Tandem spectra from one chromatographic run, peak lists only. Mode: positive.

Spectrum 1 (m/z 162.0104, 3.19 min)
-----
89.0655 0.786
101.0481 0.281
101.0957 0.464
105.0357 1.000
107.0688 0.500
143.0849 0.214
-----

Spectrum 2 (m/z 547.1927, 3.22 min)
-----
233.0745 0.161
337.0172 0.051
337.0379 0.050
337.1021 1.000
338.1080 0.181
-----

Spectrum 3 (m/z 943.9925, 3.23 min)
-----
178.9899 0.114
229.9261 0.081
250.9887 0.103
300.1964 0.076
321.2076 0.091
336.8893 0.070
377.8972 0.068
382.8947 0.114
391.0859 0.068
487.1219 0.076
491.0772 0.125
597.2239 0.071
677.9985 0.079
943.9855 1.000
-----

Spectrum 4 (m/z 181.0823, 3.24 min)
-----
148.0993 0.258
156.1301 0.303
159.9599 0.187
163.1398 0.263
166.9220 0.056
181.0830 1.000
-----

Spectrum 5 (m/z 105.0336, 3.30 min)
-----
105.0106 0.153
105.0365 1.000
105.0711 0.101
-----

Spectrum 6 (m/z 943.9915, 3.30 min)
-----
348.7992 1.000
361.0020 0.460
364.8927 0.714
371.0512 0.825
373.1718 0.730
388.9164 0.460
530.6262 0.524
537.0690 0.476
542.1171 0.635
551.1013 0.555
552.4855 0.524
707.8967 0.619
720.1699 0.460
881.9913 0.508
-----

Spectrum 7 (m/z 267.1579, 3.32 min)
-----
95.0898 0.862
99.0295 0.784
123.1010 0.862
195.0671 0.738
223.2071 0.754
231.1073 0.615
233.1009 0.615
235.0898 1.000
243.0634 0.615
245.0416 0.723
251.1669 0.692
263.0905 0.677
265.1122 0.600
265.2505 0.939
-----

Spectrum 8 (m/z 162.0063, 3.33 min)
-----
105.0342 1.000
107.0696 0.645
133.9513 0.169
136.0489 0.080
143.9825 0.253
145.1086 0.160
-----

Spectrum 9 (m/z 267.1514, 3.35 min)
-----
99.0453 0.895
149.1234 0.746
157.0869 1.000
163.1128 0.955
209.0874 0.835
215.0068 0.835
225.0349 0.418
243.0199 0.687
245.0688 0.642
247.0789 0.881
249.0534 0.835
249.1569 0.985
249.2225 0.716
263.0704 0.492
-----

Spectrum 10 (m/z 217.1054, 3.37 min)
-----
105.0356 1.000
147.0680 0.161
153.0952 0.219
158.1529 0.059
160.9790 0.256
163.1170 0.161
197.0174 0.299
198.1288 0.136
201.0496 0.105
201.1075 0.142
215.0191 0.302
217.1056 0.766
-----

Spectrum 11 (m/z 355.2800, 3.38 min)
-----
163.0771 0.245
201.1352 0.214
215.0078 0.127
227.1178 0.090
233.0562 0.130
233.0801 0.180
249.0965 0.121
303.9966 0.149
322.9650 0.051
331.2039 0.079
331.2314 0.076
355.2752 1.000
-----

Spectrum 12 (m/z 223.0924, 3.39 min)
-----
189.1290 0.094
215.0190 0.104
223.0904 1.000
-----

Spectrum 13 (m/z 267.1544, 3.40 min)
-----
77.0846 0.061
183.1413 0.133
203.1353 0.077
209.0741 0.097
226.0115 0.137
249.1039 0.128
249.1523 0.025
251.1708 0.149
251.2136 0.047
256.0579 0.101
262.9933 0.047
267.1578 1.000
-----

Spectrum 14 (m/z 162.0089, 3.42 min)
-----
105.0347 1.000
107.0685 0.383
107.0897 0.186
131.0532 0.377
-----

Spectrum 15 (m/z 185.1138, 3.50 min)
-----
85.0646 0.025
106.0344 0.034
116.0001 0.024
139.0867 0.025
145.0674 0.011
149.0943 0.030
162.0024 0.017
163.0670 0.036
163.1141 0.066
167.0943 0.032
167.1177 0.067
181.1303 0.045
185.1162 1.000
-----

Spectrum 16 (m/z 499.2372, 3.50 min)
-----
150.0687 0.073
185.0940 0.093
185.1206 0.106
197.0034 0.068
235.0584 0.052
293.1798 0.065
337.0551 0.171
337.1053 1.000
338.0910 0.129
338.1178 0.116
365.1028 0.085
371.0910 0.082
417.0876 0.062
452.2841 0.066
-----

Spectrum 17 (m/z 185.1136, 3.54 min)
-----
97.0573 0.037
105.0335 0.052
121.0915 0.043
139.1063 0.038
144.9704 0.036
151.1069 0.026
163.1140 0.387
164.1120 0.029
167.0429 0.047
167.1037 0.033
179.0020 0.039
181.0993 0.060
181.2210 0.022
185.1128 1.000
-----

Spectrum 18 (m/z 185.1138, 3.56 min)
-----
105.0346 0.022
127.0891 0.030
130.9450 0.022
143.9970 0.018
144.1273 0.032
145.0988 0.057
163.1134 0.156
164.0923 0.045
164.1248 0.014
168.0799 0.021
170.0543 0.019
181.1245 0.057
185.1133 1.000
-----

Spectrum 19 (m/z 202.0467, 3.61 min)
-----
127.0593 0.169
135.1136 0.179
178.9527 0.219
185.1533 0.183
186.1217 0.213
200.0991 0.183
202.0467 1.000
-----

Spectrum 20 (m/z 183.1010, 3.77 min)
-----
95.0486 0.515
95.0794 0.455
97.9689 0.371
123.1230 0.242
131.9717 0.235
159.9366 0.136
159.9626 0.379
183.1039 1.000
-----

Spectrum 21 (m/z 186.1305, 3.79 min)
-----
83.0880 0.081
111.1158 0.050
135.0932 0.052
144.1375 0.056
162.0126 0.075
163.0831 0.059
163.1120 0.355
163.9382 0.039
164.1118 0.188
169.0909 0.095
181.0676 0.061
181.0880 0.043
181.1343 0.205
186.1339 1.000
-----

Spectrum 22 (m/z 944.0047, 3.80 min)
-----
251.1029 0.057
321.2121 0.060
337.1223 0.063
365.1330 0.072
376.2193 0.068
391.0741 0.074
416.8167 0.109
424.9847 0.120
441.2414 0.086
541.0422 0.069
760.9951 0.060
789.6470 0.074
902.0146 0.068
943.9943 1.000
-----

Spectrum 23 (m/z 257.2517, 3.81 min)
-----
101.0223 0.148
105.0178 0.221
163.0753 0.148
164.0831 0.148
169.0697 0.201
179.1053 0.143
184.9459 0.184
197.0114 0.156
236.0146 0.176
239.1264 0.221
247.0827 0.201
250.9546 0.176
253.0573 0.160
257.2500 1.000
-----

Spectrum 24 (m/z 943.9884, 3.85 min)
-----
193.1181 0.636
321.2218 0.818
337.0901 0.652
337.1069 0.576
375.8771 1.000
381.0821 0.576
428.8789 0.803
537.1701 0.515
538.9055 0.773
655.1569 0.530
689.1642 0.530
715.0152 0.561
746.9185 0.848
942.2025 0.546
-----

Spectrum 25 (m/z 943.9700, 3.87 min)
-----
317.1450 0.075
338.2112 0.055
352.9649 0.054
421.8847 0.052
452.0039 0.052
489.0157 0.093
509.0350 0.058
594.0176 0.055
621.3199 0.052
663.3474 0.057
663.3847 0.073
695.0668 0.054
913.0994 0.069
943.9834 1.000
-----

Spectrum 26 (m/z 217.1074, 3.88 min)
-----
105.0353 0.356
160.9829 0.137
178.9899 0.062
181.1008 0.135
215.0267 0.114
217.1060 1.000
-----

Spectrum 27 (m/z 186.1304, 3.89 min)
-----
75.0302 0.074
85.0491 0.067
95.0911 0.082
105.0304 0.105
125.0769 0.076
128.0775 0.060
145.1054 0.186
146.1019 0.059
163.1136 1.000
164.1145 0.174
167.1131 0.085
181.1038 0.190
181.1284 0.188
186.1288 0.869
-----

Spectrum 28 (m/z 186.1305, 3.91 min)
-----
85.0606 0.205
109.1051 0.140
121.0719 0.160
145.1071 0.393
147.0858 0.138
163.1070 0.840
163.1124 1.000
164.1160 0.707
167.1129 0.135
169.0346 0.149
180.0086 0.135
181.0481 0.143
181.1212 0.677
182.1407 0.155
-----

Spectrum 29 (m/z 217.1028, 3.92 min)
-----
97.0660 0.202
105.0056 0.144
105.0294 0.412
124.0951 0.206
158.9647 0.289
195.0559 0.195
198.9908 0.126
204.0440 0.224
211.9973 0.184
215.0154 0.202
217.1036 1.000
-----

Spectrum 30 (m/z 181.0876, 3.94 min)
-----
105.0375 0.521
115.9765 0.591
130.9726 0.760
153.1279 0.860
159.9717 1.000
163.9215 0.211
-----

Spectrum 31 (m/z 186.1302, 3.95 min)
-----
83.0823 0.117
107.0558 0.112
127.0907 0.240
145.0865 0.192
161.9716 0.158
163.0777 0.151
163.1150 0.952
164.0993 0.222
164.1192 0.352
167.0797 0.197
181.1244 0.648
181.9426 0.114
182.1246 0.174
186.1286 1.000
-----

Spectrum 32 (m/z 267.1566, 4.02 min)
-----
163.1164 0.118
181.0440 0.134
193.0730 0.126
223.0140 0.108
231.0145 0.097
249.1186 0.132
267.1538 1.000
-----

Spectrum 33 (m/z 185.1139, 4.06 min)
-----
80.0422 0.033
123.9665 0.095
127.0779 0.052
142.9453 0.062
153.9598 0.117
162.0106 0.114
163.1235 0.161
179.9560 0.085
181.1311 0.081
185.1145 1.000
-----

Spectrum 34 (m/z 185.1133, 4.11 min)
-----
98.9886 0.655
160.9136 0.678
161.9735 1.000
163.1118 0.929
168.1104 0.607
169.0788 0.548
181.0449 0.667
-----

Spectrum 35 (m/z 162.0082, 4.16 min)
-----
105.0124 0.481
105.0361 0.815
107.0570 1.000
141.0085 0.400
-----

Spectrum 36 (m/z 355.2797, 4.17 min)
-----
142.0881 0.554
200.9937 1.000
222.0366 0.410
234.9603 0.710
253.0051 0.626
261.0178 0.699
285.0632 0.313
332.3177 0.819
339.2077 0.578
-----

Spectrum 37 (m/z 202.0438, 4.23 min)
-----
174.0514 0.835
195.0741 1.000
-----

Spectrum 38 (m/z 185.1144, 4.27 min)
-----
135.1198 0.057
163.1119 0.043
168.1076 0.060
182.1199 0.076
185.1145 1.000
-----

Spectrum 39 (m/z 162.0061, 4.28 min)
-----
101.0939 0.384
105.0347 1.000
122.9092 0.308
143.0988 0.316
-----

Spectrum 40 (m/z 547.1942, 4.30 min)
-----
233.0808 0.200
337.1029 1.000
338.1062 0.169
339.1054 0.033
-----

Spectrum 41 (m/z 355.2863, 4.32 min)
-----
105.0314 0.672
163.0632 0.582
179.1135 0.746
185.1172 0.672
227.0612 0.179
263.0547 0.343
288.9203 0.299
303.1889 0.269
311.1258 1.000
311.1864 0.985
319.1267 0.761
331.2256 0.597
353.1077 0.567
-----

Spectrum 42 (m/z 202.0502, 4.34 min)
-----
121.0989 0.093
125.0652 0.160
127.0837 0.175
163.0347 0.117
175.0889 0.099
202.0527 1.000
-----

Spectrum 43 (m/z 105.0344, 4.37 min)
-----
105.0327 1.000
105.0722 0.104
105.1329 0.035
105.3099 0.038
-----

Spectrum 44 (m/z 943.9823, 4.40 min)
-----
139.0772 0.099
236.0167 0.077
338.0887 0.109
381.1916 0.050
433.0365 0.052
452.9200 0.063
610.9669 0.068
633.0497 0.048
637.3451 0.082
640.1790 0.043
731.2232 0.063
737.2622 0.062
940.5457 0.048
943.9850 1.000
-----

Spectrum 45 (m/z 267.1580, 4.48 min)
-----
94.8762 0.050
95.0817 0.170
145.0519 0.307
185.1326 0.197
205.1971 0.120
233.0830 0.077
238.9486 0.120
247.0839 0.203
249.1443 0.200
251.2816 0.060
267.1555 1.000
-----

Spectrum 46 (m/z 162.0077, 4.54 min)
-----
101.0835 0.278
105.0329 1.000
-----

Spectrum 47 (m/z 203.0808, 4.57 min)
-----
114.9305 0.781
169.0565 0.699
185.0810 0.712
191.1128 1.000
-----

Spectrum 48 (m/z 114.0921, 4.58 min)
-----
108.9521 0.338
114.0936 1.000
-----

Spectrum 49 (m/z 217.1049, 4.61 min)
-----
105.0062 0.194
105.0336 0.514
129.0554 0.253
162.9979 0.209
179.0043 0.213
179.9872 0.213
183.0616 0.166
193.0106 0.198
197.0146 0.486
215.0326 0.194
217.1053 1.000
-----

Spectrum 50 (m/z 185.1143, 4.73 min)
-----
97.9663 0.054
125.0576 0.282
185.1113 1.000
-----

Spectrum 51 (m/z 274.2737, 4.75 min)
-----
107.0902 0.086
230.2554 0.081
241.1548 0.070
249.7553 0.030
256.2635 0.079
274.2704 1.000
-----

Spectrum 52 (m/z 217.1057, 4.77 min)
-----
105.0396 0.310
106.0404 0.227
113.0639 0.123
179.0045 0.123
185.1042 0.181
196.9950 0.098
197.0135 0.239
215.0197 0.414
217.1084 1.000
-----

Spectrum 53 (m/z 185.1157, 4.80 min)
-----
105.0450 0.073
150.0955 0.074
151.9545 0.045
163.1114 0.057
181.9446 0.050
185.1127 1.000
-----

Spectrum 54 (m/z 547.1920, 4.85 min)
-----
233.0770 0.117
234.0816 0.031
337.1047 1.000
338.1063 0.268
-----

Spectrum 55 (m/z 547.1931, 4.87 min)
-----
233.0773 0.127
337.1057 1.000
338.1046 0.182
-----

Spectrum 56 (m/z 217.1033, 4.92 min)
-----
105.0339 0.524
106.0425 0.180
161.0665 0.035
179.0052 0.143
196.9835 0.080
203.1331 0.105
204.0458 0.170
204.1747 0.030
206.0347 0.118
211.2000 0.110
214.9856 0.108
215.0192 0.155
217.1021 1.000
-----

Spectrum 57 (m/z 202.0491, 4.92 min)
-----
101.0665 0.106
167.0997 0.177
182.0511 0.116
199.0582 0.306
202.0500 1.000
-----

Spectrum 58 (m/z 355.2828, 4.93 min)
-----
201.0106 0.321
229.8684 0.179
295.0541 0.821
303.1898 1.000
313.2845 0.358
321.1313 0.500
329.0775 0.321
329.1922 0.415
333.0257 0.302
337.2114 0.490
345.2258 0.425
349.0808 0.425
-----

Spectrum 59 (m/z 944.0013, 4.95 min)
-----
121.0652 0.093
185.0959 0.105
199.0642 0.071
337.0902 0.113
365.1165 0.079
393.1135 0.083
570.0739 0.093
621.2696 0.091
625.9954 0.093
659.1529 0.121
660.2523 0.065
695.0751 0.063
734.9478 0.085
943.9928 1.000
-----

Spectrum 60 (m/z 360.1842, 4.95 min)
-----
105.0136 0.094
105.0369 0.156
106.0384 0.112
111.0803 0.070
163.0150 0.059
163.0398 0.215
163.0761 1.000
164.0629 0.095
221.0411 0.064
262.1764 0.053
336.0609 0.099
339.1684 0.064
357.1859 0.073
-----

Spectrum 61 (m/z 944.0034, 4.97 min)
-----
161.0555 0.124
231.0592 0.085
305.0317 0.110
366.1193 0.146
378.9480 0.134
413.9128 0.078
615.0503 0.107
628.4053 0.095
663.2933 0.107
663.3418 0.076
723.1456 0.156
787.2870 0.137
925.0610 0.110
943.9930 1.000
-----

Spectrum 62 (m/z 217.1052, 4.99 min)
-----
139.0746 0.167
175.0678 0.139
197.0075 0.262
215.0231 0.575
217.1021 1.000
-----

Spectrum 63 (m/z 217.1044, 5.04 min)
-----
86.0957 0.238
105.0334 0.232
149.0520 0.193
174.1273 0.175
192.9652 0.060
193.9730 0.187
196.9891 0.045
197.0097 0.250
215.0044 0.166
215.0292 0.458
215.1023 0.042
217.1062 1.000
-----

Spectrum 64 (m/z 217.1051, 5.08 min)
-----
105.0374 0.932
131.9765 0.264
161.0002 0.260
179.0013 0.217
195.9713 0.217
196.9875 0.166
197.0164 0.208
204.0577 0.230
215.0257 0.451
217.1028 1.000
-----

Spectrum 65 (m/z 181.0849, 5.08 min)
-----
143.8469 0.092
162.0935 0.340
163.1346 0.053
177.9838 0.228
181.0836 1.000
-----

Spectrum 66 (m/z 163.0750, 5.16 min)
-----
101.0967 0.059
105.0348 0.247
105.0735 0.065
107.0727 0.089
144.9784 0.050
163.0780 1.000
-----

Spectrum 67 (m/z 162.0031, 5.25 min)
-----
105.0338 1.000
107.0434 0.261
107.0704 0.412
-----

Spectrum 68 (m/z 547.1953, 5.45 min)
-----
233.0820 0.117
337.0214 0.046
337.0413 0.064
337.1050 1.000
338.1107 0.169
-----

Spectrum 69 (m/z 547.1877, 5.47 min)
-----
233.0798 0.217
337.1041 1.000
338.0620 0.047
338.1066 0.169
-----

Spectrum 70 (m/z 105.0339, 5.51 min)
-----
94.4951 0.068
105.0373 1.000
-----

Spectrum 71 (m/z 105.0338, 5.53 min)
-----
104.6695 0.045
105.0116 0.257
105.0375 1.000
105.0797 0.155
-----

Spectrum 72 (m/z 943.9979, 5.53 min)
-----
261.1077 0.548
276.9075 0.452
302.9587 0.493
337.0976 0.589
338.0755 0.452
369.2618 1.000
399.1085 0.534
531.0300 0.589
553.8972 0.836
600.8102 0.603
670.8765 0.644
687.3167 0.754
835.1921 0.507
898.9518 0.493
-----

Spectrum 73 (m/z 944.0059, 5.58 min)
-----
245.0703 0.201
365.1088 0.149
402.9086 0.169
411.0133 0.201
446.9394 0.173
486.9749 0.169
530.9874 0.197
663.3515 0.120
665.1418 0.157
678.0552 0.133
854.8848 0.201
923.2437 0.133
941.2532 0.157
943.9921 1.000
-----

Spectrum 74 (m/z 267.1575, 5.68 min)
-----
169.0920 0.782
207.2139 0.509
228.2396 0.800
239.1043 1.000
-----

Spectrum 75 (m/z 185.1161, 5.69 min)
-----
93.0704 0.687
141.9623 1.000
167.0840 1.000
178.9868 0.687
181.1243 0.500
-----

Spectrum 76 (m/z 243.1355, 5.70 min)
-----
135.8605 0.028
187.1929 0.097
195.0378 0.107
201.1905 0.077
225.1522 0.156
243.1343 1.000
-----

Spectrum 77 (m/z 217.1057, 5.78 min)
-----
105.0332 0.234
161.2090 0.044
172.9458 0.131
178.9943 0.107
197.0111 0.147
199.0082 0.151
214.9949 0.210
217.1048 1.000
-----

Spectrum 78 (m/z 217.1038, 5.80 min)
-----
105.0350 0.409
106.0414 0.308
214.9789 0.188
217.1071 1.000
-----

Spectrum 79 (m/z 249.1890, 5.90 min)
-----
124.0853 0.208
133.0516 0.448
193.1257 1.000
233.0503 0.377
-----

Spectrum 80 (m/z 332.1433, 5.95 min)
-----
105.0293 0.117
105.0770 0.073
139.0642 0.105
149.0158 0.076
149.0632 1.000
150.0562 0.155
151.0793 0.054
223.9844 0.122
282.9511 0.109
325.7943 0.054
-----

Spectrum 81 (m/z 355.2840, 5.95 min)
-----
127.1151 1.000
131.0881 0.737
222.0574 0.474
230.1331 0.711
234.0751 0.553
245.9005 0.342
254.0340 0.526
303.9881 0.211
331.3136 0.671
332.9036 0.250
333.3213 0.711
333.7321 0.276
351.0987 0.513
353.0676 0.645
-----

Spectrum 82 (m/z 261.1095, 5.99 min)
-----
146.0708 0.035
183.1422 0.060
242.8092 0.020
259.0974 0.057
261.1065 1.000
-----

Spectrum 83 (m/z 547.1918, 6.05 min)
-----
233.0803 0.111
337.0168 0.042
337.1003 1.000
338.1058 0.213
339.0938 0.048
365.1440 0.033
-----

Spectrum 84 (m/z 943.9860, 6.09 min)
-----
165.0636 0.197
176.9525 0.182
339.0998 0.158
415.0045 0.154
420.9546 0.333
431.1858 0.161
439.1489 0.165
517.2523 0.133
572.0930 0.214
597.2115 0.147
627.3457 0.123
628.8579 0.123
682.9898 0.161
943.9961 1.000
-----

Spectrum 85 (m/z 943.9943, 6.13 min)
-----
192.0934 0.718
215.0517 0.667
254.8919 0.487
273.1048 0.487
337.0654 0.474
337.1028 0.705
365.1133 0.551
375.0869 0.628
555.0356 1.000
627.8925 0.423
733.1949 0.423
917.1131 0.385
941.0772 0.513
942.0682 0.359
-----

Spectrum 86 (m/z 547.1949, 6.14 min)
-----
233.0782 0.171
337.1016 1.000
338.0549 0.031
338.1061 0.179
339.1048 0.061
366.8715 0.034
-----

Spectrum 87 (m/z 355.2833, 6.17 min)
-----
97.0474 0.319
239.0947 0.297
267.0258 0.283
276.8490 0.130
285.0162 0.341
302.9978 0.116
313.2970 0.290
316.1513 0.130
331.2029 0.355
331.2396 0.304
331.2915 1.000
332.3198 0.326
336.2976 0.355
353.2118 0.268
-----

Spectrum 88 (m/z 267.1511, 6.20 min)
-----
95.0856 0.893
161.9401 0.464
191.1160 1.000
209.0761 0.893
243.7234 0.321
251.1320 0.696
-----

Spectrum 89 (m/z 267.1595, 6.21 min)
-----
97.0096 0.084
127.1540 0.338
153.0218 0.222
244.0781 0.124
247.9291 0.164
267.1580 1.000
-----

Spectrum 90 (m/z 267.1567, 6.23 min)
-----
95.0907 0.809
165.0895 0.633
205.0757 0.279
231.1383 0.368
233.1545 0.736
249.1362 0.338
263.0638 1.000
-----

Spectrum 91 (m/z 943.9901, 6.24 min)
-----
147.0821 0.101
227.1499 0.090
247.1168 0.071
322.9852 0.120
338.1042 0.078
365.0903 0.120
366.1263 0.071
403.2042 0.083
495.0751 0.069
553.2737 0.113
597.3312 0.071
630.9240 0.069
841.1360 0.078
943.9923 1.000
-----

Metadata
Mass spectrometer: maXis
Sample: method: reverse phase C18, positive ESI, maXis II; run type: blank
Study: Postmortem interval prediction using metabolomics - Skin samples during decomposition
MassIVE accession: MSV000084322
